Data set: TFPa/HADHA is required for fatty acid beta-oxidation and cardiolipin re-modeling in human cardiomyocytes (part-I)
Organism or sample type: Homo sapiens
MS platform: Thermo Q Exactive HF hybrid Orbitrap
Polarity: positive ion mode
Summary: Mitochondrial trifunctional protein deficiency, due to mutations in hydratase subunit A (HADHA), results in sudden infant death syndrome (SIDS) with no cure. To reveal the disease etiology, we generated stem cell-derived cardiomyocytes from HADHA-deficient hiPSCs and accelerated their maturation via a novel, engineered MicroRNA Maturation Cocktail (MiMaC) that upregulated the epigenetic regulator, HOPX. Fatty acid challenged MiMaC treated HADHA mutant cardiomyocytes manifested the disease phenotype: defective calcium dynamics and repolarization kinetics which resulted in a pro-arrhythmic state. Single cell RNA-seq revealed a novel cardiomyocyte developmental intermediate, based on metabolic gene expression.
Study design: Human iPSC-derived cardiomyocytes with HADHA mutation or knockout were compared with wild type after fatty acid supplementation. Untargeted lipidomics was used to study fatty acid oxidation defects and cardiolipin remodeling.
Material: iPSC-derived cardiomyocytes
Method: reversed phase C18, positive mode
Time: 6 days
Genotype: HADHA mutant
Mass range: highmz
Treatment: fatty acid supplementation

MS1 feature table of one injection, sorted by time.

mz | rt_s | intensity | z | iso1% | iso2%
1754.9750 | 268 | 3.3e4 | 1 | 87 | -
1315.7670 | 268 | 3.2e4 | 1 | 52 | -
1612.0248 | 268 | 3.1e4 | - | - | -
1802.9678 | 268 | 3.1e4 | - | - | -
1640.0539 | 268 | 6.4e4 | 1 | 76 | -
1539.1080 | 268 | 4.6e4 | - | - | -
1643.0514 | 268 | 4.6e4 | 1 | 84 | 81
1638.0604 | 268 | 4.3e4 | 1 | 93 | -
1616.0491 | 268 | 4.2e4 | - | - | -
1622.0610 | 268 | 4.1e4 | - | - | -
1499.1161 | 268 | 4.1e4 | - | - | -
1205.3229 | 268 | 4.0e4 | 2 | 125 | -
1662.0638 | 268 | 3.7e4 | - | - | -
1264.2846 | 268 | 3.7e4 | 2 | 89 | -
1391.5300 | 268 | 3.6e4 | - | - | -
1285.7771 | 268 | 3.4e4 | 2 | 97 | -
1250.2699 | 268 | 3.2e4 | 1 | 112 | -
1586.1213 | 268 | 2.6e5 | 1 | 84 | -
1536.1042 | 268 | 2.0e5 | 1 | 88 | 49
1608.1054 | 268 | 1.9e5 | 1 | 105 | 52
1558.0871 | 268 | 1.8e5 | - | - | -
1510.0850 | 268 | 6.1e4 | 1 | 88 | 80
1611.0997 | 268 | 4.2e4 | - | - | -
1589.1224 | 268 | 3.7e4 | - | - | -
1728.0225 | 268 | 3.7e4 | - | - | -
1293.7655 | 268 | 3.7e4 | 1 | 95 | 44
1244.7997 | 268 | 3.6e4 | - | - | -
1221.2919 | 268 | 3.6e4 | 2 | 105 | -
1743.9970 | 268 | 3.5e4 | 1 | 85 | -
1748.9881 | 268 | 3.4e4 | - | - | -
1801.9694 | 268 | 3.2e4 | - | - | -
1763.9932 | 268 | 3.2e4 | 1 | 92 | 73
1703.0316 | 268 | 3.1e4 | - | - | -
1273.2815 | 268 | 3.7e4 | - | - | -
1590.0443 | 268 | 3.2e4 | - | - | -
1664.0852 | 268 | 8.2e4 | 1 | 66 | -
1686.0714 | 268 | 7.7e4 | 1 | 98 | -
1642.0567 | 268 | 4.8e4 | - | - | -
1222.8001 | 268 | 3.8e4 | 2 | 92 | -
1621.0571 | 268 | 3.7e4 | - | - | -
